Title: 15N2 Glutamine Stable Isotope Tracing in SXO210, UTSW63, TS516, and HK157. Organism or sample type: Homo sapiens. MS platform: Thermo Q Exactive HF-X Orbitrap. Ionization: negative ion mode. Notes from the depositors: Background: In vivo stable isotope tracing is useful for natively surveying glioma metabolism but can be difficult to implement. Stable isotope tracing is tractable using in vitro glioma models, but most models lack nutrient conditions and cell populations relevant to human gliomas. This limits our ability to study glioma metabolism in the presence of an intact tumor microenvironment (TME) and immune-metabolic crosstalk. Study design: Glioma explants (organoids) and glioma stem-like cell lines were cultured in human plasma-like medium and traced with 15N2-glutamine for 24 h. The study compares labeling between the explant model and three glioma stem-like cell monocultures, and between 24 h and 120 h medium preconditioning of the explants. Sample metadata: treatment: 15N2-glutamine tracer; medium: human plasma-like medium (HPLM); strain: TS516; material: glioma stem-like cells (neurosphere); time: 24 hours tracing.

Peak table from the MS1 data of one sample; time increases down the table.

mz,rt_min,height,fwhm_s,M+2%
116.928,9.36,1.3e5,22,-
248.973,9.36,6.8e4,116,-
140.986,9.36,4.0e4,13,-
78.946,9.36,3.9e4,11,-
154.026,9.38,7.7e5,8,-
101.024,9.38,5.2e5,12,-
110.036,9.38,4.3e5,14,-
298.931,9.38,2.0e5,32,-
229.053,9.38,1.0e5,8,-
168.948,9.38,7.9e4,9,-
127.999,9.38,4.2e4,23,-
233.924,9.38,3.9e4,12,-
425.080,9.40,6.4e5,9,9
208.934,9.40,4.3e5,14,-
289.033,9.40,1.2e5,11,-
202.037,9.40,9.7e4,13,-
118.004,9.40,8.6e4,16,-
101.062,9.40,7.5e4,7,-
469.044,9.40,5.2e4,8,-
366.986,9.40,5.0e4,67,-
115.015,9.40,4.0e4,8,-
135.031,9.42,5.0e5,12,-
230.045,9.42,4.6e5,13,-
93.009,9.42,1.0e5,9,-
447.062,9.42,1.0e5,11,-
169.030,9.42,9.4e4,16,-
380.934,9.42,6.2e4,32,-
173.957,9.44,1.3e5,15,-
186.013,9.44,8.8e4,144,-
159.031,9.44,6.6e4,15,-
267.003,9.44,5.7e4,11,-
286.912,9.44,5.2e4,12,-
485.018,9.44,4.6e4,8,-
229.042,9.46,1.8e5,13,-
119.059,9.46,6.7e4,14,-
463.036,9.46,6.0e4,9,-
168.949,9.46,5.3e4,5,-
229.028,9.46,4.8e4,14,-
292.891,9.46,4.5e4,11,-
196.013,9.46,4.2e4,6,-
448.989,9.46,4.2e4,27,-
229.055,9.48,1.1e5,7,-
251.030,9.48,7.5e4,15,-
180.952,9.48,6.0e4,70,-
283.055,9.48,5.2e4,20,-
141.013,9.48,5.2e4,19,-
385.111,9.48,5.0e4,55,-
364.960,9.48,4.2e4,41,-
229.068,9.48,4.1e4,12,-
321.063,9.50,1.2e5,8,-
96.977,9.50,4.9e4,26,-
213.018,9.50,4.8e4,19,-
117.055,9.50,4.2e4,33,-
261.036,9.50,4.2e4,90,-
408.891,9.50,4.0e4,41,-
114.980,9.52,1.1e5,21,-
252.973,9.52,9.8e4,8,-
257.924,9.52,9.5e4,63,-
236.999,9.52,8.9e4,6,-
132.985,9.54,6.0e5,6,-
133.042,9.54,5.4e5,8,-
72.993,9.54,2.5e5,102,-
71.014,9.54,2.4e5,12,-
133.017,9.54,1.7e5,9,-
133.018,9.54,1.6e5,8,-
133.023,9.54,1.2e5,7,-
154.996,9.54,9.8e4,7,-
224.850,9.54,8.6e4,14,-
237.987,9.54,7.4e4,12,-
235.991,9.56,4.1e5,12,-
199.969,9.56,2.7e5,12,-
313.969,9.56,1.9e5,9,-
168.987,9.56,1.1e5,14,-
133.006,9.56,8.7e4,6,-
315.965,9.56,8.0e4,9,-
535.037,9.56,4.8e4,7,-
119.037,9.56,4.7e4,9,-
314.965,9.58,8.0e5,11,-
210.007,9.58,7.5e5,5,-
587.029,9.58,4.7e5,12,-
132.986,9.58,3.6e5,11,-
603.003,9.58,2.4e5,9,-
392.942,9.58,1.1e5,8,-
624.985,9.58,1.0e5,12,-
609.011,9.58,9.9e4,11,-
440.028,9.58,9.5e4,6,-
316.962,9.58,5.8e4,8,-
363.047,9.58,5.2e4,9,-
722.963,9.58,4.9e4,12,-
229.041,9.58,4.8e4,9,-
280.957,9.58,4.2e4,65,-
755.075,9.58,4.2e4,7,-
384.032,9.60,3.5e5,11,-
139.999,9.60,2.0e5,20,-
241.012,9.60,1.1e5,11,-
319.043,9.60,7.0e4,9,-
466.035,9.60,6.4e4,11,-
282.020,9.60,6.3e4,12,-
377.033,9.60,6.0e4,9,-
685.007,9.60,4.5e4,11,-
